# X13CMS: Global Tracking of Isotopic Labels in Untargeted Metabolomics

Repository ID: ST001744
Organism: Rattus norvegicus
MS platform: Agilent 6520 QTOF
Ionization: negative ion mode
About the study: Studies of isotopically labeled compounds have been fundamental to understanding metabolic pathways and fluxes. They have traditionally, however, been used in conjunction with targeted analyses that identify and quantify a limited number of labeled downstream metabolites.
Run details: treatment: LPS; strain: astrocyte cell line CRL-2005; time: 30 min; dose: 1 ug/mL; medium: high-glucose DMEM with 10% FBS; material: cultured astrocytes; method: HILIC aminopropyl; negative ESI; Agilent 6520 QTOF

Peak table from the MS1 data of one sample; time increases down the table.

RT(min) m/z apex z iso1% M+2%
21.01 619.544 6.5e3 - - -
21.01 852.388 3.6e3 - - -
21.03 186.037 6.8e3 - - -
21.03 790.442 6.4e3 - - -
21.03 706.481 3.8e3 - - -
21.03 824.399 3.3e3 - - -
21.03 910.359 2.6e3 - - -
21.03 501.638 2.4e3 - - -
21.04 382.718 7.2e3 - - -
21.04 689.608 4.0e3 - - -
21.04 867.477 4.0e3 - - -
21.04 691.606 2.4e3 - - -
21.06 498.635 7.6e3 - - -
21.06 395.823 5.3e3 - - -
21.06 591.563 5.0e3 - - -
21.06 561.586 3.1e3 - - -
21.06 767.435 2.9e3 - - -
21.07 861.485 6.6e3 - - -
21.07 566.578 4.7e3 - - -
21.07 631.650 4.6e3 - - -
21.07 737.460 4.1e3 - - -
21.07 968.308 3.5e3 - - -
21.07 335.867 2.9e3 - - -
21.07 332.748 2.6e3 - - -
21.09 511.739 5.3e3 - - -
21.09 393.825 3.4e3 - - -
21.09 451.784 3.1e3 - - -
21.09 685.612 3.1e3 - - -
21.09 711.037 2.8e3 - - -
21.09 624.098 2.7e3 - - -
21.11 627.655 5.2e3 - - -
21.11 221.949 4.9e3 - - -
21.11 337.865 3.7e3 - - -
21.11 646.528 3.3e3 - - -
21.11 712.036 3.2e3 - - -
21.11 390.707 3.0e3 - - -
21.11 914.333 2.4e3 - - -
21.12 277.909 5.1e3 - - -
21.12 708.481 3.7e3 - - -
21.12 854.378 3.7e3 - - -
21.12 571.695 3.7e3 - - -
21.14 506.623 1.0e4 - - -
21.14 440.677 8.2e3 - - -
21.14 453.781 5.6e3 - - -
21.14 455.778 4.8e3 - - -
21.14 397.820 3.5e3 - - -
21.14 856.375 2.5e3 - - -
21.15 163.990 9.9e3 - - -
21.15 388.710 8.7e3 - - -
21.15 279.906 5.1e3 - - -
21.15 513.736 5.1e3 - - -
21.15 647.527 5.1e3 - - -
21.15 687.611 4.6e3 - - -
21.15 588.569 4.0e3 - - -
21.15 515.733 2.8e3 - - -
21.15 713.034 2.8e3 - - -
21.15 106.040 2.5e3 - - -
21.15 625.096 2.4e3 - - -
21.15 1026.266 2.4e3 - - -
21.15 509.742 2.3e3 - - -
21.17 863.483 8.3e3 - - -
21.17 865.480 6.8e3 - - -
21.17 214.835 3.0e3 - - -
21.17 633.647 2.5e3 - - -
21.18 219.951 7.6e3 - - -
21.18 629.652 6.5e3 - - -
21.18 859.488 4.0e3 - - -
21.18 569.698 3.6e3 - - -
21.20 573.692 2.7e3 - - -
21.20 705.486 2.3e3 - - -
21.21 217.030 4.9e3 - - -
21.23 223.036 1.2e4 - - -
21.25 36.967 1.2e4 - - -
21.25 107.045 4.4e3 - - -
21.25 220.050 2.3e3 - - -
21.26 130.957 4.3e3 - - -
21.26 274.790 3.1e3 - - -
21.26 248.044 3.1e3 - - -
21.31 626.533 2.6e3 - - -
21.31 802.409 2.4e3 - - -
21.32 627.529 2.6e3 - - -
21.32 176.008 2.4e3 - - -
21.34 210.929 7.6e3 - - -
21.34 598.550 2.7e3 - - -
21.34 656.508 2.4e3 - - -
21.36 812.388 8.1e3 - - -
21.36 692.477 2.8e3 - - -
21.37 808.396 6.6e3 - - -
21.37 806.402 3.4e3 - - -
21.37 632.522 2.5e3 1 56 -
21.37 628.528 2.4e3 - - -
21.39 578.558 1.0e4 - - -
21.39 810.392 9.3e3 - - -
21.39 574.564 7.7e3 - - -
21.39 814.388 5.6e3 - - -
21.39 694.475 3.1e3 - - -
21.39 816.390 3.0e3 - - -
21.39 572.566 2.9e3 - - -
21.40 576.561 1.2e4 - - -
21.40 638.512 3.0e3 - - -
21.40 176.012 2.3e3 - - -
21.42 520.600 8.6e3 - - -
21.42 462.642 6.9e3 - - -
21.42 634.519 4.5e3 1 45 104
21.42 522.596 4.4e3 - - -
21.42 822.372 3.0e3 - - -
21.42 514.608 2.8e3 - - -
21.43 518.603 1.1e4 - - -
21.43 460.644 1.0e4 - - -
21.43 458.648 8.5e3 - - -
21.43 516.605 7.9e3 - - -
21.43 824.370 5.5e3 - - -
21.43 582.551 2.9e3 - - -
21.43 598.538 2.8e3 - - -
21.45 826.367 7.5e3 - - -
21.45 580.554 5.9e3 - - -
21.45 830.362 5.0e3 - - -
21.45 404.683 4.6e3 - - -
21.45 464.638 3.0e3 - - -
21.45 710.445 2.9e3 1 47 88
21.45 672.481 2.5e3 - - -
21.46 400.689 7.1e3 - - -
21.46 828.365 6.7e3 - - -
21.46 456.651 3.5e3 - - -
21.46 398.692 3.4e3 - - -
21.46 648.501 2.6e3 - - -
21.46 708.450 2.4e3 1 66 -
21.48 402.686 6.9e3 - - -
21.48 596.530 5.6e3 - - -
21.48 652.490 4.5e3 1 34 -
21.48 538.570 3.6e3 - - -
21.50 344.728 7.8e3 - - -
21.50 590.538 6.7e3 - - -
21.50 832.367 2.8e3 - - -
21.51 594.532 9.6e3 - - -
21.51 342.731 9.2e3 - - -
21.51 844.337 6.1e3 - - -
21.51 846.337 4.9e3 - - -
21.51 340.735 4.7e3 - - -
21.51 346.725 3.9e3 - - -
21.51 838.351 2.6e3 - - -
21.51 680.463 2.6e3 1 63 -
21.53 592.535 9.4e3 - - -
21.53 476.618 8.7e3 - - -
21.53 842.342 7.2e3 - - -
21.53 858.315 6.1e3 - - -
21.53 856.320 4.3e3 - - -
21.53 472.624 2.8e3 - - -
21.54 534.577 9.0e3 - - -
21.54 724.424 2.8e3 - - -
21.54 864.316 2.7e3 - - -
21.54 688.452 2.6e3 - - -
21.54 530.582 2.5e3 - - -
21.56 536.573 7.2e3 - - -
21.56 478.615 6.7e3 - - -
21.56 532.580 6.4e3 - - -
21.56 840.345 5.0e3 - - -
21.56 666.465 4.2e3 1 39 -
21.56 102.956 3.3e3 - - -
21.56 614.501 3.2e3 - - -
21.57 474.621 7.4e3 - - -
21.57 860.313 5.8e3 - - -
21.57 670.461 3.3e3 - - -
21.59 608.509 8.6e3 - - -
21.59 418.660 7.5e3 - - -
21.59 288.767 7.1e3 - - -
21.59 612.503 5.3e3 - - -
21.59 420.657 4.6e3 - - -
21.59 726.422 3.5e3 1 47 67
21.59 630.491 3.0e3 1 56 -
21.59 664.466 2.7e3 - - -
21.59 854.326 2.6e3 - - -
21.61 668.464 5.0e3 - - -
21.62 416.663 7.0e3 - - -
21.62 606.511 5.3e3 - - -
21.62 862.311 4.3e3 - - -
21.62 742.396 3.5e3 - - -
21.62 214.040 3.3e3 - - -
21.62 480.613 3.0e3 - - -
21.62 648.476 2.4e3 - - -
21.64 552.547 6.9e3 - - -
21.64 131.045 6.0e3 - - -
21.64 686.435 3.9e3 - - -
21.64 414.667 3.0e3 - - -
21.65 610.506 8.6e3 - - -
21.65 876.286 5.2e3 - - -
21.65 878.287 4.0e3 - - -
21.65 744.389 2.7e3 - - -
21.65 704.416 2.4e3 - - -
21.67 682.443 4.4e3 1 37 -
21.67 872.294 3.9e3 - - -
21.67 880.292 2.6e3 - - -
21.68 624.483 7.4e3 - - -
21.68 548.553 5.5e3 - - -
21.68 874.289 5.3e3 - - -
21.68 684.438 4.9e3 1 28 -
21.68 700.420 3.7e3 - - -
21.68 496.587 3.3e3 - - -
21.68 488.597 2.7e3 - - -
21.70 358.705 8.4e3 - - -
21.70 360.702 7.1e3 - - -
21.70 628.477 5.2e3 - - -
21.70 622.486 4.9e3 - - -
21.70 630.476 3.2e3 - - -
21.70 740.400 2.9e3 - - -
21.70 756.374 2.4e3 - - -
21.70 870.299 2.4e3 - - -
21.71 550.550 7.8e3 - - -
21.71 228.812 6.3e3 - - -
21.71 554.544 4.2e3 - - -
21.71 888.269 3.4e3 - - -
21.73 492.592 9.2e3 - - -
21.73 224.818 8.5e3 - - -
21.73 890.264 5.1e3 - - -
21.73 356.708 4.2e3 - - -
21.73 896.264 2.6e3 - - -
21.75 626.480 7.3e3 - - -
21.75 490.595 7.2e3 - - -
21.75 646.454 3.0e3 - - -
21.78 226.815 1.1e4 - - -
21.78 494.590 6.5e3 - - -
21.78 894.262 3.7e3 - - -
21.79 760.367 2.6e3 - - -
21.81 892.262 4.8e3 - - -
21.81 668.455 2.8e3 - - -
21.82 700.413 4.7e3 - - -
21.82 362.699 3.8e3 - - -
21.82 620.485 2.5e3 - - -
21.84 434.634 8.0e3 - - -
21.84 638.460 4.5e3 - - -
21.84 702.412 3.7e3 - - -
21.84 670.441 2.6e3 - - -
21.84 712.401 2.5e3 - - -
21.86 570.520 4.0e3 - - -
21.87 640.457 6.9e3 1 17 -
21.87 510.563 6.8e3 - - -
21.87 906.238 4.3e3 - - -
21.87 696.426 2.8e3 - - -
21.87 720.399 2.6e3 - - -
21.89 698.418 4.1e3 - - -
21.90 566.524 8.4e3 1 13 90
21.90 758.370 3.2e3 - - -
21.90 774.346 2.9e3 - - -
21.92 908.235 4.3e3 - - -
21.92 912.240 2.5e3 - - -
21.92 776.343 2.4e3 - - -
21.93 508.566 8.8e3 - - -
21.93 436.631 5.4e3 - - -
21.93 430.640 3.1e3 - - -
21.93 904.246 3.0e3 - - -
21.95 642.454 7.0e3 - - -
21.95 564.528 5.7e3 - - -
21.95 662.430 2.8e3 - - -
21.96 378.673 4.0e3 - - -
21.96 612.491 3.0e3 - - -
21.96 920.219 2.7e3 - - -
21.96 670.430 2.3e3 - - -
21.98 432.637 7.1e3 - - -
21.98 730.370 2.8e3 - - -
22.01 212.019 5.8e3 - - -
22.01 910.238 3.8e3 - - -
22.01 924.210 3.7e3 - - -
22.01 512.561 3.6e3 - - -
22.01 720.391 2.4e3 - - -
22.06 304.741 7.0e3 - - -
22.06 644.452 4.8e3 - - -
22.06 772.349 2.4e3 - - -
22.07 586.494 4.1e3 - - -
22.07 928.215 2.4e3 - - -
22.09 732.373 3.1e3 - - -
22.09 940.184 3.0e3 - - -
22.11 582.499 8.0e3 - - -
22.11 580.503 5.2e3 - - -
22.11 504.572 2.6e3 - - -
22.12 716.389 4.1e3 - - -
22.12 654.437 3.9e3 - - -
22.12 614.469 2.5e3 - - -
22.14 242.789 1.0e4 - - -
22.14 376.676 7.0e3 - - -
22.14 714.394 3.7e3 - - -
22.15 134.942 6.5e3 - - -
22.17 922.213 3.7e3 - - -
22.17 926.210 2.9e3 - - -
22.18 506.569 6.9e3 - - -
22.20 718.387 3.2e3 - - -
22.21 656.432 6.0e3 - - -
22.21 790.321 2.4e3 - - -
22.23 190.038 7.6e3 - - -
22.25 658.429 6.3e3 - - -
22.26 938.188 2.7e3 - - -
22.28 374.679 7.4e3 - - -
22.28 388.655 2.9e3 - - -
22.28 377.151 2.6e3 - - -
22.28 520.548 2.4e3 - - -
22.29 450.608 8.1e3 - - -
22.29 584.496 6.7e3 - - -
22.29 538.526 3.2e3 - - -
22.31 448.611 7.2e3 - - -
22.31 942.183 2.6e3 - - -
22.32 192.035 2.9e3 - - -
22.34 214.038 4.4e3 - - -
22.34 372.682 3.7e3 - - -
22.34 678.406 2.4e3 - - -
22.36 732.363 3.1e3 - - -
22.36 189.037 3.1e3 - - -
22.37 785.239 3.1e3 - - -
22.39 522.544 6.2e3 - - -
22.39 167.988 2.5e3 - - -
22.42 155.063 8.5e3 - - -
22.42 526.537 6.5e3 - - -
22.42 292.138 2.7e3 - - -
22.43 660.427 4.5e3 - - -
22.43 87.972 4.4e3 - - -
22.43 227.993 3.3e3 - - -
22.45 240.791 7.0e3 - - -
22.45 133.011 2.4e3 - - -
22.46 598.474 5.9e3 - - -
22.48 164.037 1.2e4 - - -
22.48 602.469 3.7e3 - - -
22.50 446.614 3.1e3 - - -
22.51 314.724 9.7e3 - - -
22.51 466.582 6.6e3 - - -
22.51 390.653 5.9e3 - - -
22.51 596.479 4.3e3 - - -
22.51 70.946 2.5e3 - - -
22.51 454.602 2.5e3 - - -
22.53 674.403 4.7e3 - - -
22.53 690.381 2.4e3 - - -
22.56 528.536 3.4e3 - - -
22.57 672.409 4.1e3 - - -
22.57 616.446 3.2e3 - - -
22.57 200.014 3.0e3 - - -
22.59 676.401 3.2e3 - - -
22.61 214.046 6.7e3 - - -
22.62 524.540 8.8e3 - - -
22.62 320.715 6.5e3 - - -
22.64 394.647 3.6e3 - - -
22.64 612.469 2.5e3 - - -
22.65 600.470 5.6e3 - - -
22.65 540.515 5.3e3 - - -
22.65 468.579 4.4e3 - - -
22.65 408.624 3.2e3 - - -
22.65 89.970 3.0e3 - - -
22.67 538.520 4.2e3 - - -
22.68 392.650 5.9e3 - - -
22.68 140.975 4.1e3 - - -
22.68 618.446 2.3e3 - - -
22.70 452.605 5.7e3 - - -
22.70 462.589 2.4e3 - - -
22.72 244.786 6.3e3 - - -
22.73 372.091 3.7e3 - - -
22.73 614.452 3.4e3 - - -
22.75 142.972 4.9e3 - - -
22.75 330.698 4.7e3 - - -
22.75 480.562 2.7e3 - - -
22.76 258.762 8.6e3 - - -
22.76 205.117 5.2e3 - - -
22.76 544.511 2.7e3 - - -
22.78 332.694 9.4e3 - - -
22.78 299.159 4.6e3 - - -
22.78 542.512 4.5e3 - - -
22.79 328.116 4.1e3 - - -
22.81 130.086 4.8e3 - - -
22.81 356.117 3.1e3 - - -
22.82 336.132 1.1e4 - - -
22.82 260.760 5.8e3 - - -
22.86 464.585 5.4e3 - - -
22.86 291.207 4.0e3 - - -
22.86 335.135 3.8e3 - - -
22.86 333.131 2.5e3 - - -
22.87 292.135 4.8e3 - - -
22.87 482.557 3.3e3 - - -
22.89 334.692 8.0e3 - - -
22.90 783.239 1.1e4 1 37 42
22.90 297.155 2.6e3 - - -
22.92 170.854 5.2e3 - - -
22.93 256.765 5.9e3 - - -
22.95 336.689 3.7e3 - - -
22.95 406.627 3.3e3 - - -
22.95 248.047 3.2e3 - - -
22.97 160.060 4.3e3 - - -
22.97 172.957 3.1e3 - - -
22.98 356.943 2.6e3 - - -
22.98 262.758 2.4e3 - - -
23.00 223.048 5.7e3 - - -
23.01 186.827 7.0e3 - - -
23.01 283.012 6.9e3 - - -
23.03 131.082 3.2e3 - - -
23.04 320.968 2.9e3 - - -
23.06 285.009 5.6e3 - - -
23.06 72.943 4.1e3 - - -
23.06 319.238 3.5e3 - - -
23.07 231.061 2.8e3 - - -
23.07 129.042 2.8e3 - - -
23.09 199.071 7.2e3 - - -
23.09 267.038 3.0e3 - - -
23.11 298.988 1.1e4 - - -
23.11 157.060 6.3e3 - - -
23.12 368.119 1.1e4 - - -
23.18 87.009 1.2e4 - - -
